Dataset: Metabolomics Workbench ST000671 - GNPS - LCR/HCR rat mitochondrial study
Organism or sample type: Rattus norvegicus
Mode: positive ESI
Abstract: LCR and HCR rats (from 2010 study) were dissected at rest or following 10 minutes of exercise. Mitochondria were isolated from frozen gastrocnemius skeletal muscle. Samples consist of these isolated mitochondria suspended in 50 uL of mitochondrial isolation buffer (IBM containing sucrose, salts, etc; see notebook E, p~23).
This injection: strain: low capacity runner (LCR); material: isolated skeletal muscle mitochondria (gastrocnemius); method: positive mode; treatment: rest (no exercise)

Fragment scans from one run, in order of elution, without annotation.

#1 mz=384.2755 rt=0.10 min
strong (>30%): 384.273
medium (5-30%): 255.121 227.128 88.110
weak (<5%): 235.982

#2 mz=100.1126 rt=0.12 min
strong (>30%): 55.055 83.083 100.110
weak (<5%): 53.040

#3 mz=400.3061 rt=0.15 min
strong (>30%): 400.308 383.280 271.158
medium (5-30%): 165.088 88.116 57.073
weak (<5%): 133.084 121.060

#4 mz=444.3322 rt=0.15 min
strong (>30%): 444.334 427.302
medium (5-30%): 315.186 277.216
weak (<5%): 121.067 427.271 320.923

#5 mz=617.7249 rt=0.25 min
strong (>30%): 177.104 133.080 89.058 221.134
medium (5-30%): 168.100 520.311 353.203 124.079 309.174 199.116 615.023 265.151 155.090 73.026 102.064 131.065 146.085 87.047 175.093 616.193 613.726 415.217 397.226 73.064 282.174 117.090
weak (<5%): 219.112 190.114

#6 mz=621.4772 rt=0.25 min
strong (>30%): 133.085 177.111 89.061 221.139 621.479
medium (5-30%): 265.165 73.030 618.804 243.150 124.081 619.888 102.068 618.636 199.126 353.220 618.553 619.973 547.322 155.099 146.095 608.389 326.210 87.044 178.112 459.288 190.122 339.718 397.241 131.074 219.124 282.194 618.472 117.089 416.270 80.057 212.131

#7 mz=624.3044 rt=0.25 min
strong (>30%): 133.086 177.112 89.061 221.138 624.305
medium (5-30%): 622.660 73.031 265.164 124.081 622.571 243.153 146.094 199.127 309.189 155.098 591.356 353.217 102.069 168.105 622.751 87.045 190.120 608.389 175.098 415.255 621.021 621.113 371.227 351.201 327.203 212.132 131.071 219.119 476.298 441.263 274.177

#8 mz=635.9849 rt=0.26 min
strong (>30%): 133.085 177.111 89.061 221.139
medium (5-30%): 124.081 199.124 73.030 265.165 146.094 243.150 155.098 168.105 309.190 87.046 102.069 117.091 353.218 633.126 635.980 608.385 459.281 134.092 397.240 547.327 520.316 441.275 73.067

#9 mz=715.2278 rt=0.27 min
strong (>30%): 133.086 177.112 89.061 715.227 221.138 713.110
medium (5-30%): 713.225 265.165 73.030 124.080 155.099 87.046 199.126 713.335 146.094 309.187 353.218 397.242 102.068 168.107 190.120 243.150 117.091 713.447 696.437 415.253 175.097 713.002 131.070 547.337 713.562 713.665 178.114 73.067 711.327 635.384

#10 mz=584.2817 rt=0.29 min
strong (>30%): 133.080 177.103 89.058 221.127
medium (5-30%): 73.027 146.088 265.153 309.175 124.075 199.115 155.090 87.042 243.141 415.236 547.311 397.229 582.619 353.203 175.089 371.212 102.065 190.110 168.099 581.336 582.708 459.259 295.675 564.331 516.298 575.832 581.157 582.529 73.064 300.175 245.126 361.712

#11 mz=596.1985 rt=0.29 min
strong (>30%): 133.086 177.112 89.061 221.138
medium (5-30%): 73.030 594.636 594.546 124.081 87.045 265.168 596.200 146.093 155.100 102.068 309.194 199.124 353.210 243.152 168.108 503.303 594.461 547.333 415.258 190.119 397.240 593.124 371.226 80.056 131.070 117.091 441.281 520.336 219.124 178.117 593.198 416.255

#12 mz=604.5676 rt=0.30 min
strong (>30%): 133.086 177.112 89.061 221.138
medium (5-30%): 73.031 602.742 602.835 124.082 199.124 87.045 146.094 265.165 155.099 102.068 601.200 243.150 309.190 353.218 503.307 602.926 397.241 168.108 190.121 80.056 415.257 131.072 117.093 604.561 73.067 601.289 591.352 212.133 178.114 601.111 134.089 175.098

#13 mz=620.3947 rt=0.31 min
strong (>30%): 133.086 177.112 89.060 221.138 620.386
medium (5-30%): 618.661 73.030 199.125 265.164 124.081 618.751 87.046 102.068 155.100 353.216 243.151 397.250 309.195 168.107 371.229 618.570 503.304 459.271 618.843 617.021 146.094 80.056 617.114 117.091 131.071 617.384 190.117 219.122 73.067 327.198 476.308

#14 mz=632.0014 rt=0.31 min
strong (>30%): 133.086 177.111 89.061 221.137
medium (5-30%): 124.081 631.994 309.191 243.152 73.031 265.163 353.220 102.069 146.093 459.286 199.124 591.354 397.247 630.198 630.293 630.396 155.098 168.107 547.336 87.045 629.955 629.840 630.088 503.303 80.056 73.065 190.121 630.492 117.091 398.250

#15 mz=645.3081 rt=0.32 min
strong (>30%): 133.085 177.111 89.060 221.138 645.305 636.393
medium (5-30%): 265.165 73.031 199.125 547.327 155.097 643.401 643.603 124.080 636.886 87.046 397.252 309.184 175.098 546.343 134.089 503.301 146.093 441.253 643.497 168.109 353.214 102.068 243.151 219.121 639.391 117.091 590.369 459.271 371.225 415.254

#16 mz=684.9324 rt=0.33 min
strong (>30%): 133.085 177.112 89.060 684.926 683.129 221.134 547.318 679.083
medium (5-30%): 124.080 243.153 73.031 397.250 676.396 87.045 117.091 353.209 309.189 155.096 441.281 652.400 146.094 223.149 683.322 212.132 175.099 190.121 683.027 168.106 327.197 371.235 199.120 683.359

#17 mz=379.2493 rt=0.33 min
strong (>30%): 362.207 370.721 133.080 89.057 177.104
medium (5-30%): 221.129 199.116 155.093 371.217 73.026 265.153 243.139
weak (<5%): 362.709 124.075 309.179 102.064 340.195 318.183 353.201 87.042 175.088 146.087 131.065 80.053

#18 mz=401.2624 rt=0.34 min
strong (>30%): 392.749 384.235 401.262 133.086 89.061 177.113
medium (5-30%): 221.139 199.125 243.152 155.099 265.165 73.030 309.190 124.081 362.222
weak (<5%): 393.251 353.217 340.209 87.045 384.734 102.068 146.093 80.055 397.243 287.177

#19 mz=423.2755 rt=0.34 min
strong (>30%): 414.762 423.275 406.248 133.086 89.061
medium (5-30%): 177.112 221.138 415.260 199.125 265.165 309.192 243.152 155.100
weak (<5%): 73.030 124.081 353.212 365.102 102.069 406.749 87.045 362.224 384.234 397.243 175.097 131.071 80.057 146.094

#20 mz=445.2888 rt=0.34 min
strong (>30%): 436.775 445.288 428.261 133.086 89.061
medium (5-30%): 177.112 221.138 265.164 199.126 243.152 155.099
weak (<5%): 73.030 353.218 309.190 124.081 406.247 437.277 87.045 397.244 102.068 131.070 384.237 175.096 428.765

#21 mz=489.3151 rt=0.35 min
strong (>30%): 489.314 480.800
medium (5-30%): 133.086 472.287 89.060 177.112 221.138 407.189 481.299
weak (<5%): 265.165 199.124 243.151 309.192 397.243 155.101 353.213 124.081 487.749 73.030 428.257 102.068 175.096 283.170 87.046

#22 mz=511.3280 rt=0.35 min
strong (>30%): 511.326 502.813
medium (5-30%): 133.085 494.299 89.061 177.112 221.138 503.311 429.170 199.125
weak (<5%): 265.164 309.191 243.152 397.243 480.798 353.213 87.044 437.238 73.030 155.100 295.690 124.080

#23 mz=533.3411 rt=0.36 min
strong (>30%): 533.341 524.828
medium (5-30%): 133.086 177.112 516.313 89.061
weak (<5%): 221.138 525.325 353.220 451.215 243.153 155.098 309.191 265.166 472.285 397.245 199.126 175.094 502.816 516.819 531.508 124.079 441.272 102.067 494.298 327.206

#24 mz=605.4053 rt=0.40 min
strong (>30%): 605.403
medium (5-30%): 596.891 133.086 177.112 89.061
weak (<5%): 564.355 221.139 547.329 371.225 591.357 520.333 415.255 503.307 459.278 476.307 327.202 353.216 259.206 588.376 432.275 388.253 309.190 597.393 147.081 344.226 199.125 265.166 397.241 283.173 175.096 191.106 603.479 155.098 87.045 295.689 243.151

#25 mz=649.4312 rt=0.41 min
strong (>30%): 649.423
medium (5-30%): 640.914 133.085
weak (<5%): 177.111 89.061 632.378 608.386 221.137 503.304 415.251 641.415 476.299 547.338 278.222 459.278 259.207 520.241 265.162 397.239 371.227 277.216 388.256 309.195 591.357 520.334 117.017 87.046 131.069 234.193 243.151 564.349 353.218 432.267 199.124 235.132 564.377

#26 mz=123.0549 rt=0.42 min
strong (>30%): 123.056 80.051
medium (5-30%): 78.035 53.041
weak (<5%): 106.030 96.046 51.027 52.022

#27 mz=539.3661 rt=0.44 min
strong (>30%): 539.366 530.853
medium (5-30%): 133.086 177.112 89.061 221.138 522.336 327.200 459.281 371.226 503.308 283.175 520.333 415.255 531.353
weak (<5%): 344.226 259.207 147.080 300.201 476.308 388.252 265.164 199.126 353.218 239.147 309.191 397.244 191.107 155.099 243.150 295.690 87.045 432.283 57.073 474.790 219.121

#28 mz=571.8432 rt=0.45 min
strong (>30%): 571.842
medium (5-30%): 563.335 541.267 133.084 497.231 259.201 177.111 365.153
weak (<5%): 566.027 240.116 507.266 497.249 89.061 321.123 555.263 453.192 409.174 57.075 221.145 409.188 221.125 177.127 103.041 453.228 87.046 199.120

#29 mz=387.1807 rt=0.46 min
strong (>30%): 387.175 105.070
medium (5-30%): 139.020 121.065 350.046 178.077 193.100 103.058 103.049 147.066
weak (<5%): 167.016 177.039 269.085 267.121 267.139 129.054 79.058 166.029 91.056 155.021 149.048 77.035 193.087 155.012

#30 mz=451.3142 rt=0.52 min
strong (>30%): 451.311 442.799 434.287 133.087
medium (5-30%): 177.112 89.061 283.175 239.149 371.229 221.139 327.203 415.253 147.081 391.180 315.216 293.202 195.122 367.755 57.072 259.206 443.306 432.284 209.121
weak (<5%): 345.739 337.230 289.152 199.124 175.096 386.735 353.215 173.096 388.248 235.132 256.174 434.783 155.101

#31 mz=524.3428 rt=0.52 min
strong (>30%): 524.341
medium (5-30%): 515.830 133.087 89.061
weak (<5%): 147.080 191.101 103.040 165.093 87.043 177.111 239.154 323.183 175.098 341.180 459.772 131.077 507.311 228.125 121.063 277.208 520.336 259.205 309.181 209.111 233.189 265.161 235.115 303.240 309.201 57.074 503.303 459.263 459.753 161.118 432.271 415.261

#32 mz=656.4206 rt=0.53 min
strong (>30%): 656.416
medium (5-30%): 647.904
weak (<5%): 133.086 277.215 177.112 648.396 591.841 233.189 89.062 652.399 87.046 235.117 639.391 175.097 147.080 294.170 265.164 503.297 654.327 121.064 323.177 411.213 221.138 303.232 103.040 476.301 57.073 649.353 561.304 199.117 578.325 131.069 397.250 228.129 219.124 259.202

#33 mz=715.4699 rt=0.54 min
strong (>30%): 715.466
medium (5-30%): 706.953 133.085
weak (<5%): 177.111 89.061 221.138 696.430 707.452 635.377 503.301 679.407 520.325 652.413 591.369 608.380 131.071 175.097 259.204 476.301 397.240 547.332 415.252 459.282 713.187 265.164 564.366 309.190 353.215 485.297 87.045 277.215 564.340 609.379 608.404

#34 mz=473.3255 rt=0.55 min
strong (>30%): 473.325 464.812
medium (5-30%): 133.087 456.302 177.112 283.173 89.062 221.138 239.148 147.082 415.255 327.202 459.286 199.126 259.206 371.226 315.219 195.124 309.191 337.227
weak (<5%): 265.163 243.151 219.124 191.106 131.073 353.212 173.098 57.074 408.752 367.757 295.694 209.119 235.133 397.245 456.792 429.243

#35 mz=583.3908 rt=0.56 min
strong (>30%): 583.390 574.878
medium (5-30%): 133.088 177.113 89.062
weak (<5%): 566.364 221.139 564.360 415.252 547.330 575.379 371.225 503.307 459.280 327.202 520.331 353.219 388.259 518.815 259.207 147.082 309.192 283.176 432.278 476.308 265.166 344.230 243.150 175.101 199.127 131.072 87.046 155.100 277.219 191.109 239.150

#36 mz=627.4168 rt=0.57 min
strong (>30%): 627.417
medium (5-30%): 618.905 133.087 177.113
weak (<5%): 89.061 221.138 608.388 459.281 547.329 564.361 619.407 415.253 591.358 432.280 397.246 610.388 520.332 371.228 277.217 353.218 265.167 476.301 259.206 503.312 309.193 562.840 147.080 327.202 199.126 175.099 87.045 625.426 303.232 233.188 191.108 388.249

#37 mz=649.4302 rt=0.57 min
strong (>30%): 649.425
medium (5-30%): 640.916 133.086 177.113
weak (<5%): 89.061 632.389 221.140 591.355 641.418 608.389 564.361 503.306 547.323 459.280 233.191 415.251 520.329 476.306 277.220 635.390 175.097 265.166 432.275 353.215 309.192 147.080 520.243 199.125 371.224 219.123 87.046 259.207 303.233 243.151 131.072 397.246

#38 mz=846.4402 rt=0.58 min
strong (>30%): 415.211 432.238
medium (5-30%): 846.440 119.087 281.139
weak (<5%): 135.081

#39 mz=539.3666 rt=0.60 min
strong (>30%): 539.364 530.851
medium (5-30%): 133.085 177.111 89.061 522.335 327.201 221.138 459.277
weak (<5%): 531.351 415.252 520.329 474.787 283.176 371.228 503.303 147.080 344.226 259.207 265.165 199.124 353.213 309.192 175.097 388.249 233.191 243.153 277.215 476.308 87.045 57.074 239.151 191.107 397.247 295.692 121.065

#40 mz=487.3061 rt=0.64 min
strong (>30%): 487.306
medium (5-30%): 478.791 277.219 422.732 117.018 121.065
weak (<5%): 133.088 205.070 177.114 165.088 89.060 429.245 289.220 147.081 103.037 249.096 161.043 293.122 209.115 233.193 57.071 87.047 173.096 235.111 175.097 259.209 283.174 149.097 279.147 478.307 117.025 381.169 193.120 335.215 323.725 73.023
